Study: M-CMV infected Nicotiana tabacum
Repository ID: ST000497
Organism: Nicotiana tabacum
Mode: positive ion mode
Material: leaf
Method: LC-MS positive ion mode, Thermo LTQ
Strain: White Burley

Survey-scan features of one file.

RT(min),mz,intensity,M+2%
5.12,436.3,7.7e4,-
5.13,432.0,4.7e6,4
5.13,437.4,8.6e5,5
5.13,851.1,3.5e5,-
5.13,317.4,7.6e4,-
5.14,845.9,5.9e5,11
5.14,248.2,1.6e5,-
5.14,752.1,1.4e5,20
5.14,751.2,1.1e5,-
5.14,759.2,1.0e5,16
5.14,758.5,7.3e4,-
5.14,338.0,3.3e5,-
5.14,303.3,2.1e5,-
5.14,652.2,1.2e5,-
5.14,657.4,9.8e4,-
5.15,343.4,1.9e5,-
5.15,257.2,9.6e4,-
5.16,645.4,6.9e5,-
5.16,640.2,6.4e5,7
5.17,275.2,1.1e5,-
5.18,287.2,1.9e5,-
5.18,345.4,1.9e5,-
5.18,305.3,1.7e5,-
5.18,328.2,1.6e5,-
5.20,294.2,8.6e4,-
5.21,244.1,3.8e5,-
5.21,687.5,1.7e5,13
5.21,249.3,9.8e4,-
5.21,310.2,7.3e4,-
5.22,591.5,1.8e5,13
5.23,654.2,1.2e6,8
5.23,659.5,1.0e6,8
5.23,374.0,8.5e4,-
5.24,324.5,9.8e6,2
5.24,346.4,1.3e6,4
5.24,669.4,6.7e5,-
5.24,668.5,3.3e5,-
5.24,377.8,1.6e5,-
5.24,376.3,1.1e5,-
5.24,343.4,8.6e4,-
